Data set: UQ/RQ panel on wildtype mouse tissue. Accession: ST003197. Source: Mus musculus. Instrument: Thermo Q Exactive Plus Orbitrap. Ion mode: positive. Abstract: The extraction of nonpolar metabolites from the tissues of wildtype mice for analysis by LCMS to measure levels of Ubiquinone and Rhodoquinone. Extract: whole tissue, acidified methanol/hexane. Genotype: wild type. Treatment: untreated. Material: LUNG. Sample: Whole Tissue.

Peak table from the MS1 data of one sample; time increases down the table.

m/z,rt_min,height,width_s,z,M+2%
710.513,10.26,2.6e4,29,-,-
650.523,10.26,2.5e4,23,-,-
814.539,10.27,1.9e4,12,-,-
837.532,10.27,2.3e4,3,-,-
735.583,10.27,1.8e4,3,-,-
789.647,10.28,2.2e4,1,-,-
808.469,10.28,1.6e4,1,-,-
789.512,10.28,1.3e4,1,-,-
856.526,10.28,1.8e4,2,-,-
789.629,10.29,2.2e4,68,-,-
860.532,10.32,1.4e4,22,-,-
902.582,10.32,2.8e4,19,-,-
877.562,10.32,1.5e4,18,1,-
735.570,10.33,1.5e4,2,-,-
620.436,10.34,1.7e4,10,-,-
620.444,10.35,1.4e4,1,-,-
837.526,10.37,2.2e4,2,-,-
905.606,10.38,2.4e4,23,-,-
811.604,10.38,2.3e4,22,-,-
758.575,10.38,2.2e4,6,1,-
735.582,10.38,1.9e4,3,-,-
794.559,10.39,1.3e4,1,-,-
787.614,10.39,3.3e4,69,-,-
846.622,10.39,1.4e4,9,-,-
881.506,10.40,1.3e4,4,-,-
735.570,10.40,1.7e4,4,-,-
837.533,10.41,2.3e4,2,-,-
844.675,10.42,1.3e4,27,-,-
902.583,10.42,2.5e4,7,-,-
903.574,10.43,1.4e4,21,-,-
818.600,10.44,2.3e4,3,-,-
885.557,10.44,2.6e4,48,-,-
837.530,10.46,2.0e4,2,-,-
818.590,10.46,2.2e4,1,-,-
746.515,10.46,1.3e4,8,-,-
763.500,10.46,3.6e4,35,-,-
840.430,10.48,1.8e4,7,-,-
857.526,10.48,1.6e4,1,-,-
698.510,10.49,1.7e4,29,-,-
905.600,10.49,2.6e4,2,-,-
811.609,10.49,1.9e4,5,-,-
806.571,10.49,1.3e4,14,-,-
726.531,10.50,1.5e4,7,-,-
692.519,10.50,3.4e4,55,-,-
735.574,10.50,1.8e4,14,-,-
838.410,10.51,2.2e4,4,-,-
708.500,10.51,1.8e4,23,-,-
840.426,10.51,1.6e4,1,1,-
866.456,10.51,1.4e4,6,-,-
857.516,10.51,1.7e4,14,-,-
805.458,10.51,1.3e4,12,-,-
804.455,10.53,2.1e4,13,-,-
814.541,10.54,1.6e4,28,-,-
844.688,10.54,1.6e4,3,1,-
708.499,10.55,1.6e4,2,-,-
749.812,10.55,1.4e4,5,-,-
811.610,10.55,2.1e4,5,-,-
806.572,10.55,1.5e4,21,-,-
748.310,10.56,2.4e4,5,-,-
838.428,10.57,1.5e4,11,-,-
816.552,10.58,2.8e4,35,-,-
748.809,10.58,2.7e4,43,-,-
830.497,10.58,1.5e4,1,-,-
905.605,10.59,2.5e4,25,-,-
857.517,10.60,2.3e4,11,-,-
817.555,10.60,1.7e4,29,-,-
824.464,10.60,1.3e4,18,-,-
811.617,10.61,1.8e4,2,-,-
749.812,10.62,1.4e4,14,-,-
773.536,10.62,1.9e4,1,-,-
888.574,10.63,2.1e4,2,-,-
837.530,10.63,2.3e4,3,-,-
811.610,10.64,1.9e4,2,-,-
749.252,10.65,1.5e4,21,-,-
804.463,10.65,1.9e4,4,-,-
789.525,10.66,3.2e4,25,-,-
748.752,10.67,2.3e4,3,-,-
798.537,10.68,1.5e4,19,-,-
902.584,10.68,2.3e4,20,-,-
876.561,10.68,2.0e4,13,-,-
857.518,10.68,1.9e4,9,-,-
859.540,10.69,2.1e4,12,-,-
736.529,10.69,2.8e4,50,-,-
888.580,10.69,2.2e4,14,-,-
780.551,10.70,1.5e4,37,-,-
748.247,10.70,2.9e4,15,-,-
856.517,10.71,3.3e4,42,-,-
811.616,10.71,1.9e4,4,-,-
818.605,10.71,2.4e4,30,-,-
836.527,10.72,3.6e4,2,-,-
789.502,10.72,3.1e4,2,-,-
850.473,10.72,1.3e4,22,-,-
838.406,10.72,2.0e4,1,-,-
748.311,10.73,2.6e4,10,-,-
844.453,10.73,1.4e4,40,-,-
844.676,10.74,1.3e4,3,-,-
824.462,10.74,1.3e4,1,-,-
838.405,10.75,2.0e4,3,-,-
803.450,10.76,2.4e4,34,-,-
804.455,10.76,2.0e4,7,-,-
816.552,10.77,2.4e4,12,-,-
870.443,10.77,1.3e4,30,-,-
633.524,10.78,2.0e4,31,-,-
748.311,10.79,2.2e4,4,-,-
737.532,10.80,1.5e4,29,-,-
773.527,10.80,1.7e4,13,-,-
748.247,10.80,2.7e4,4,-,-
794.564,10.81,1.6e4,13,-,-
789.524,10.81,3.1e4,13,-,-
786.471,10.82,3.8e4,4,-,-
833.491,10.82,1.8e4,24,-,-
813.525,10.82,2.0e4,13,-,-
858.510,10.83,1.4e4,19,-,-
749.812,10.83,1.3e4,1,-,-
779.546,10.83,1.7e4,5,-,-
749.253,10.84,1.3e4,3,-,-
836.550,10.85,3.8e4,9,-,-
779.549,10.85,2.6e4,2,-,-
857.515,10.85,2.0e4,19,-,-
773.527,10.85,1.3e4,9,-,-
762.615,10.86,1.3e4,8,-,-
820.461,10.86,1.3e4,7,-,-
787.486,10.87,2.0e4,2,-,-
787.475,10.87,1.7e4,3,-,-
837.548,10.88,1.8e4,1,-,-
866.452,10.88,1.6e4,23,1,-
859.532,10.89,1.9e4,8,-,-
876.563,10.89,1.7e4,7,-,-
888.571,10.90,2.0e4,5,-,-
786.470,10.90,3.3e4,3,-,-
763.502,10.90,1.9e4,1,-,-
837.528,10.90,2.2e4,3,-,-
600.513,10.90,2.5e4,11,-,-
779.558,10.90,2.3e4,20,-,-
633.527,10.90,1.5e4,2,-,-
850.470,10.90,1.4e4,6,-,-
838.427,10.91,2.1e4,14,-,-
836.528,10.92,3.8e4,4,-,-
811.605,10.93,1.9e4,17,-,-
763.492,10.93,1.6e4,2,-,-
840.427,10.93,2.1e4,15,-,-
794.570,10.93,1.9e4,8,-,-
748.247,10.94,2.0e4,4,-,-
902.572,10.95,1.9e4,1,-,-
888.582,10.95,1.9e4,3,-,-
600.509,10.97,1.8e4,2,-,-
885.548,10.97,1.6e4,24,-,-
833.492,10.97,1.6e4,2,-,-
874.459,10.97,1.3e4,6,-,-
823.455,10.99,2.2e4,3,-,-
600.502,10.99,1.5e4,5,-,-
820.449,10.99,1.7e4,12,-,-
846.452,11.00,1.4e4,10,-,-
876.564,11.00,1.5e4,3,-,-
842.428,11.00,1.5e4,10,-,-
833.479,11.00,2.2e4,7,-,-
779.546,11.00,1.6e4,2,1,-
794.573,11.00,1.6e4,2,-,-
841.429,11.01,1.7e4,8,-,-
837.534,11.01,1.8e4,2,-,-
782.444,11.01,3.3e4,7,-,-
822.452,11.01,3.1e4,10,-,-
831.466,11.01,3.0e4,9,-,-
818.592,11.01,1.5e4,2,-,-
843.444,11.02,1.6e4,34,1,-
850.464,11.02,1.4e4,5,-,-
812.502,11.02,2.4e4,3,-,-
783.447,11.02,1.3e4,7,-,-
837.551,11.03,1.6e4,1,-,-
781.443,11.03,3.8e4,8,-,-
823.454,11.03,2.1e4,8,-,-
798.435,11.04,1.3e4,2,-,-
836.531,11.04,3.1e4,5,-,-
841.419,11.04,1.9e4,2,-,-
837.542,11.05,1.7e4,3,-,-
841.430,11.05,1.8e4,6,-,-
812.499,11.06,2.3e4,2,-,-
859.528,11.06,1.8e4,3,1,-
763.501,11.06,1.3e4,2,-,-
833.487,11.07,1.8e4,2,-,-
905.593,11.08,2.0e4,2,-,-
818.607,11.09,1.6e4,2,-,-
902.587,11.10,1.7e4,2,-,-
837.540,11.10,2.0e4,2,1,-
876.556,11.11,1.3e4,8,-,-
773.526,11.12,1.5e4,2,-,-
813.518,11.12,1.5e4,4,-,-
833.491,11.13,2.3e4,8,-,-
748.311,11.13,1.3e4,3,-,-
812.499,11.13,2.8e4,21,-,-
836.530,11.14,3.6e4,2,-,-
859.535,11.14,1.9e4,4,-,-
787.478,11.15,2.1e4,9,-,-
763.481,11.15,2.2e4,13,-,-
837.534,11.15,1.9e4,3,-,-
818.605,11.16,1.6e4,3,-,-
789.519,11.16,1.8e4,2,-,-
902.575,11.16,1.8e4,5,1,-
813.517,11.16,1.8e4,6,-,-
836.529,11.17,3.3e4,3,-,-
